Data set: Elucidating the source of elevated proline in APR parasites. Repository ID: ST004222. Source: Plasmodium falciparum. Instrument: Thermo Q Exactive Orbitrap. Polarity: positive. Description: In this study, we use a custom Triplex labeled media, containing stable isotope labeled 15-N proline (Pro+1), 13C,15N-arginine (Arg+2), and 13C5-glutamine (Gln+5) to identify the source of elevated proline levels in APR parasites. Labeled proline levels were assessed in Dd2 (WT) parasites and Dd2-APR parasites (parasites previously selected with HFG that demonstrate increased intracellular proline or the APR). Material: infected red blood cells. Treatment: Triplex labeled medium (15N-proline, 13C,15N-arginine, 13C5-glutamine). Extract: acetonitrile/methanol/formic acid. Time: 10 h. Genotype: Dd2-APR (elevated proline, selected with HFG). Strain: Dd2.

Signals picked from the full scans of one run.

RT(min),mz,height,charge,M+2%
2.88,100.076,1.1e7,-,-
2.88,668.149,5.3e6,-,-
2.93,632.172,9.4e6,1,-
2.93,666.133,3.3e6,-,-
2.93,631.164,2.9e6,-,-
2.93,685.176,1.9e6,1,-
2.93,670.146,1.4e6,1,-
2.98,667.141,7.4e6,-,-
2.98,669.136,1.8e6,-,-
3.02,139.988,1.4e6,1,39
3.04,192.052,1.2e6,1,-
3.05,100.076,1.1e7,-,-
3.11,100.076,9.9e6,-,-
3.11,113.035,1.2e6,-,-
3.19,144.982,2.3e6,1,48
3.21,110.020,1.4e6,-,-
3.28,184.986,1.2e6,-,-
3.42,124.087,2.8e6,-,-
3.46,355.064,2.8e6,1,-
3.46,678.178,3.1e6,1,-
3.57,100.076,1.1e7,-,-
3.59,123.055,2.7e6,-,-
3.61,100.076,1.0e7,-,-
3.65,100.076,1.1e7,-,-
3.65,124.087,8.0e6,-,-
3.69,664.199,8.4e6,1,9
3.69,123.055,2.9e6,1,-
3.70,717.202,1.8e6,-,-
3.71,100.076,1.0e7,-,-
3.78,618.157,3.5e6,1,9
3.78,654.133,2.2e6,1,33
3.86,100.076,1.1e7,1,-
3.88,121.040,2.0e6,-,-
3.91,111.020,2.3e6,-,-
4.01,650.183,2.8e6,1,9
4.02,100.076,1.1e7,-,-
4.19,100.076,1.0e7,-,-
4.22,100.076,1.1e7,-,-
4.28,140.107,1.5e6,-,-
4.34,100.076,1.1e7,-,-
4.35,140.107,1.5e6,1,-
4.39,139.050,9.8e6,1,-
4.43,617.181,2.9e6,-,-
4.47,616.177,6.8e6,-,-
4.53,100.076,1.1e7,-,-
4.57,186.222,2.7e6,1,-
4.60,150.055,6.0e6,-,-
4.61,140.107,1.4e6,-,-
4.62,168.066,3.3e6,-,-
4.63,98.512,3.0e6,-,-
4.64,130.159,9.3e6,1,-
4.64,110.020,4.4e6,-,-
4.64,116.034,1.4e6,-,-
4.65,144.982,2.7e6,-,-
4.65,146.981,1.3e6,-,-
4.65,134.045,2.1e7,1,1
4.65,177.051,6.7e6,1,-
4.65,159.040,3.0e6,1,-
4.65,116.034,2.0e6,1,-
4.67,88.039,2.3e6,-,-
4.68,100.076,1.1e7,-,-
4.68,138.043,1.7e6,-,-
4.68,137.028,1.3e6,-,-
4.70,138.043,2.3e6,-,-
4.70,137.063,1.6e6,-,-
4.72,110.020,3.0e6,-,-
4.72,140.107,1.4e6,-,-
4.72,137.040,1.4e6,-,-
4.74,137.005,2.0e6,-,-
4.74,137.030,1.6e6,-,-
4.74,137.041,1.7e6,-,-
4.75,138.043,3.1e6,-,-
4.76,100.076,1.2e7,-,-
4.76,137.050,1.5e6,-,-
4.76,110.020,2.6e6,-,-
4.78,137.046,2.4e8,1,-
4.78,138.043,3.3e6,1,-
4.78,591.536,2.1e6,1,10
4.78,313.274,1.4e6,1,-
4.79,577.520,3.4e7,1,9
4.79,603.535,3.2e7,1,-
4.79,605.551,1.7e7,1,10
4.79,601.520,1.4e7,1,-
4.79,575.504,1.2e7,1,-
4.79,599.504,5.2e6,1,-
4.79,625.520,3.5e6,1,-
4.79,339.290,2.6e6,1,4
4.79,573.489,2.4e6,1,-
4.79,589.520,1.3e6,1,-
4.79,627.536,4.2e6,-,-
4.80,100.076,1.1e7,-,-
4.81,98.512,3.3e6,-,-
4.82,124.087,2.3e6,-,-
4.82,113.964,2.0e6,-,-
4.82,100.076,1.2e7,-,-
4.82,653.551,1.5e6,1,23
4.83,628.539,1.7e6,-,-
4.84,110.020,6.3e6,-,-
4.84,113.964,1.5e6,-,-
4.85,669.181,1.2e7,1,-
4.85,652.154,5.4e6,-,-
4.86,100.076,1.3e7,-,-
4.86,141.959,1.6e6,-,-
4.87,616.177,6.0e7,1,9
4.87,671.178,3.7e6,1,8
4.87,632.172,2.3e6,-,-
4.87,653.158,2.0e6,-,-
4.87,654.151,1.8e6,1,12
4.87,614.182,3.9e6,1,-
4.89,98.512,7.1e6,-,-
4.90,110.020,9.4e6,1,-
4.90,172.957,2.8e6,1,31
4.90,113.964,2.1e6,-,-
4.90,89.507,1.3e6,-,-
4.94,216.086,2.4e6,-,-
4.96,98.512,3.0e6,-,-
4.99,158.027,1.4e7,-,-
5.01,214.090,5.1e7,1,-
5.01,100.076,1.3e7,-,-
5.01,141.001,5.3e6,-,-
5.01,124.087,2.2e6,-,-
5.02,118.065,4.3e6,-,-
5.03,124.087,2.1e6,-,-
5.08,100.076,1.3e7,1,-
5.10,182.986,6.1e6,-,-
5.10,98.512,4.8e6,-,-
5.10,141.959,3.2e6,-,-
5.12,124.087,2.1e6,-,-
5.13,98.512,5.2e6,-,-
5.13,154.990,2.5e6,-,-
5.13,113.964,2.2e6,1,5
5.13,138.996,1.5e6,1,-
5.13,159.969,1.4e6,1,8
5.16,674.136,2.9e6,1,34
5.19,100.076,1.3e7,-,-
5.22,113.964,1.7e6,-,-
5.25,110.020,1.8e6,-,-
5.28,100.076,1.3e7,-,-
5.31,110.020,1.5e6,-,-
5.35,152.057,1.2e7,-,-
5.35,752.560,6.5e6,1,12
5.35,174.039,3.6e6,1,-
5.35,750.544,2.8e6,1,-
5.37,100.076,1.3e7,-,-
5.38,724.528,4.3e6,1,-
5.38,110.020,1.4e6,-,-
5.40,768.554,3.7e6,1,-
5.40,244.080,1.4e6,1,-
5.41,766.539,3.9e6,1,-
5.41,764.523,1.7e6,1,-
5.41,124.087,1.5e6,-,-
5.42,740.523,6.3e6,1,-
5.43,388.394,3.8e6,1,5
5.43,110.020,3.1e6,-,-
5.43,141.959,1.4e6,-,-
5.44,738.508,2.2e6,1,-
5.46,744.555,9.0e6,1,-
5.46,746.570,7.1e6,1,10
5.46,742.539,5.7e6,1,-
5.46,110.020,3.7e6,-,-
5.46,98.512,2.7e6,-,-
5.46,362.370,1.6e6,-,-
5.47,360.363,4.5e7,1,-
5.48,91.054,1.5e6,1,-
5.50,577.520,1.2e6,1,12
5.50,718.539,2.1e7,1,11
5.50,716.523,1.1e7,1,-
5.50,714.508,3.6e6,-,-
5.51,91.054,2.9e6,-,-
5.51,144.982,2.7e6,-,-
5.51,113.964,1.3e6,-,-
5.52,110.020,3.9e6,-,-
5.52,141.959,2.5e6,1,-
5.52,715.511,1.7e6,-,-
5.52,146.981,1.3e6,-,-
5.52,138.996,1.3e6,-,-
5.52,332.332,3.3e8,1,3
5.52,83.081,1.5e6,-,-
5.53,690.508,1.9e6,1,-
5.58,270.316,2.0e6,1,-
5.58,304.300,1.1e8,1,2
5.58,614.182,2.9e6,-,-
5.61,100.076,1.3e7,-,-
5.62,124.087,1.4e6,-,-
5.64,100.076,1.3e7,-,-
5.65,368.426,1.2e6,1,-
5.66,615.185,1.5e6,-,-
5.66,346.311,2.9e6,1,-
5.67,124.087,1.3e6,-,-
5.68,674.136,1.4e6,1,33
5.68,228.269,1.2e6,1,-
5.72,242.284,2.2e6,-,-
5.72,124.087,1.3e6,-,-
5.73,258.280,1.9e6,1,-
5.74,312.363,1.8e6,1,-
5.74,100.076,1.3e7,1,-
5.78,124.087,1.3e6,-,-
5.78,112.051,4.6e6,1,-
5.78,266.075,3.3e6,1,-
5.78,348.327,2.5e6,1,-
